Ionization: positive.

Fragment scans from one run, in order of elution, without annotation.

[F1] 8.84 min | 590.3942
• 95.0860 [8]
• 109.1050 [18]
• 159.1079 [11]
• 181.1014 [11]
• 185.1124 [10]
• 233.1702 [8]
• 241.1959 [9]
• 293.2181 [11]
• 308.2982 [10]
• 331.2286 [10]
• 402.7472 [10]
• 413.3368 [9]
• 424.7332 [9]
• 429.3276 [9]
• 487.2772 [9]
• 531.2512 [11]
• 542.0510 [9]
• 544.4812 [10]
• 545.0950 [13]
• 587.4214 [18]
• 587.5145 [30]
• 587.5526 [100]
• 588.3109 [8]
• 588.4324 [17]
• 588.4915 [14]
• 588.5480 [40]
• 588.7339 [10]
• 590.3959 [57]

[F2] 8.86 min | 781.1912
• 126.0776 [7]
• 137.1070 [9]
• 177.0751 [8]
• 195.0251 [6]
• 223.0609 [9]
• 225.0461 [8]
• 228.0372 [7]
• 233.1760 [7]
• 252.0764 [7]
• 285.0110 [9]
• 287.0208 [7]
• 299.0732 [8]
• 301.0602 [7]
• 307.1163 [6]
• 325.2842 [6]
• 358.0548 [7]
• 371.1006 [7]
• 372.0979 [12]
• 373.1078 [7]
• 405.7917 [8]
• 415.0762 [8]
• 502.3862 [8]
• 504.1101 [7]
• 529.3486 [9]
• 595.3905 [11]
• 728.4932 [7]
• 779.5765 [11]
• 781.1861 [100]

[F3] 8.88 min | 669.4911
• 108.0845 [1]
• 163.0673 [1]
• 175.1222 [1]
• 189.1671 [1]
• 190.8984 [2]
• 212.1249 [1]
• 218.1802 [1]
• 236.2323 [1]
• 241.1074 [1]
• 247.0611 [1]
• 257.8331 [1]
• 263.2316 [1]
• 284.8151 [1]
• 293.1815 [1]
• 299.1352 [1]
• 311.3089 [1]
• 369.2437 [1]
• 407.2521 [1]
• 407.3453 [1]
• 499.7426 [1]
• 529.3174 [1]
• 595.6027 [1]
• 666.4786 [3]
• 667.3900 [2]
• 667.4365 [1]
• 667.4852 [3]
• 667.5280 [4]
• 669.4915 [100]

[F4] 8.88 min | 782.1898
• 115.0811 [20]
• 175.1274 [20]
• 212.8620 [20]
• 294.7119 [22]
• 300.0517 [24]
• 301.0703 [19]
• 338.2487 [21]
• 341.2042 [19]
• 438.9620 [19]
• 445.2654 [20]
• 453.2512 [22]
• 493.3781 [20]
• 503.3070 [21]
• 504.3649 [27]
• 527.3235 [24]
• 593.4905 [21]
• 613.4775 [19]
• 653.5076 [24]
• 667.5283 [19]
• 698.9932 [32]
• 703.4518 [23]
• 730.4973 [32]
• 778.5581 [36]
• 779.5139 [41]
• 779.5714 [32]
• 780.5176 [33]
• 780.6116 [22]
• 782.1843 [100]

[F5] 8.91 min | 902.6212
• 214.1243 [10]
• 237.1522 [8]
• 282.1268 [8]
• 303.2038 [10]
• 310.1748 [10]
• 329.8831 [11]
• 342.9731 [8]
• 655.4216 [8]
• 691.4403 [8]
• 733.4398 [9]
• 809.9540 [10]
• 817.8826 [9]
• 825.0822 [8]
• 838.7846 [9]
• 841.7649 [8]
• 848.2135 [8]
• 851.9970 [8]
• 866.8896 [9]
• 873.5931 [8]
• 887.9460 [9]
• 898.4907 [11]
• 899.3605 [11]
• 899.5677 [8]
• 899.6166 [9]
• 899.6774 [13]
• 899.9531 [8]
• 900.6326 [15]
• 902.6186 [100]

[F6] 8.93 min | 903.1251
• 117.0894 [8]
• 134.1050 [9]
• 155.1048 [11]
• 185.0804 [10]
• 195.1081 [10]
• 197.0809 [6]
• 203.1773 [7]
• 225.0906 [11]
• 237.1426 [7]
• 261.1437 [7]
• 295.1779 [6]
• 387.2358 [7]
• 425.2708 [6]
• 433.2782 [8]
• 437.2397 [6]
• 448.2373 [7]
• 449.3623 [7]
• 476.4191 [8]
• 604.4194 [7]
• 675.3990 [7]
• 725.1376 [6]
• 738.4850 [8]
• 891.6386 [6]
• 899.1445 [12]
• 900.5692 [8]
• 900.6653 [12]
• 900.7521 [9]
• 903.1238 [100]

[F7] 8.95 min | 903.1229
• 183.1132 [5]
• 184.0757 [16]
• 191.1072 [7]
• 227.1936 [6]
• 297.2103 [6]
• 299.6874 [8]
• 325.2401 [7]
• 349.1953 [6]
• 411.2874 [7]
• 436.0227 [6]
• 449.2929 [6]
• 457.3546 [6]
• 496.3309 [6]
• 541.3358 [7]
• 546.3737 [6]
• 598.3666 [6]
• 639.1297 [6]
• 715.5436 [8]
• 791.5411 [9]
• 800.2900 [8]
• 826.3594 [6]
• 853.8864 [6]
• 898.8782 [15]
• 899.6305 [9]
• 900.1312 [8]
• 900.6075 [17]
• 900.6649 [9]
• 903.1269 [100]

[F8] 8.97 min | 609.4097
• 89.0602 [10]
• 97.0714 [8]
• 117.0962 [9]
• 175.1427 [10]
• 197.1115 [9]
• 211.0972 [8]
• 217.0314 [8]
• 244.0810 [9]
• 310.3140 [8]
• 322.1870 [13]
• 372.2774 [8]
• 423.3777 [17]
• 430.1291 [12]
• 441.2102 [10]
• 447.2887 [11]
• 493.1936 [9]
• 517.2261 [8]
• 579.2571 [13]
• 579.3651 [10]
• 582.9177 [17]
• 585.0724 [10]
• 589.4815 [8]
• 594.3497 [10]
• 606.4193 [28]
• 606.4629 [14]
• 607.3931 [33]
• 607.8975 [11]
• 609.4179 [100]

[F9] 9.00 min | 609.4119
• 80.9396 [5]
• 117.0955 [4]
• 162.1363 [9]
• 163.0169 [9]
• 177.0878 [6]
• 205.0262 [9]
• 213.1635 [6]
• 232.1329 [7]
• 237.2428 [5]
• 255.1606 [6]
• 266.9888 [6]
• 325.2367 [5]
• 326.8830 [7]
• 343.2273 [5]
• 371.2592 [5]
• 385.3042 [5]
• 396.8185 [6]
• 402.8962 [5]
• 410.1422 [5]
• 411.3160 [5]
• 415.2990 [5]
• 482.2505 [7]
• 485.3282 [6]
• 588.5291 [5]
• 606.7834 [5]
• 607.3931 [15]
• 607.4597 [10]
• 609.4147 [100]

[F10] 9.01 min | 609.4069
• 101.0668 [13]
• 107.9690 [14]
• 117.0980 [11]
• 143.0862 [11]
• 156.9908 [9]
• 157.1000 [25]
• 173.1194 [11]
• 181.0779 [10]
• 193.0196 [13]
• 219.0744 [9]
• 282.2907 [12]
• 283.2643 [10]
• 284.2777 [12]
• 284.8149 [19]
• 295.2320 [14]
• 311.2403 [11]
• 323.1870 [16]
• 333.2208 [11]
• 336.0614 [9]
• 351.2514 [14]
• 393.3430 [11]
• 438.3040 [10]
• 449.3358 [11]
• 500.4500 [13]
• 569.0826 [11]
• 595.4285 [11]
• 607.4001 [23]
• 609.4125 [100]

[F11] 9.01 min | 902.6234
• 81.0279 [6]
• 100.0591 [5]
• 137.1045 [6]
• 215.0756 [5]
• 233.1755 [8]
• 249.0789 [4]
• 250.1516 [5]
• 261.1363 [5]
• 302.2040 [8]
• 319.1498 [5]
• 368.3267 [4]
• 418.3068 [4]
• 422.3141 [6]
• 465.6735 [8]
• 468.4059 [5]
• 621.4177 [6]
• 625.5287 [5]
• 712.4789 [5]
• 743.3715 [5]
• 749.5234 [6]
• 785.6199 [4]
• 793.6885 [5]
• 898.0192 [5]
• 898.6356 [12]
• 900.1476 [14]
• 900.6308 [8]
• 901.1129 [5]
• 902.6227 [100]

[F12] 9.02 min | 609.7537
• 81.0303 [7]
• 131.0901 [6]
• 150.0857 [5]
• 171.0601 [5]
• 201.1244 [6]
• 219.0679 [5]
• 227.1496 [7]
• 244.1742 [14]
• 274.0828 [7]
• 310.2751 [6]
• 310.3117 [8]
• 311.1285 [6]
• 313.2771 [7]
• 325.3148 [6]
• 341.2633 [7]
• 387.2781 [6]
• 411.3658 [13]
• 421.3835 [12]
• 471.3468 [5]
• 546.0365 [6]
• 553.3604 [7]
• 585.6188 [5]
• 589.4755 [8]
• 593.6125 [8]
• 606.4316 [8]
• 607.4107 [14]
• 607.4966 [6]
• 609.7470 [100]
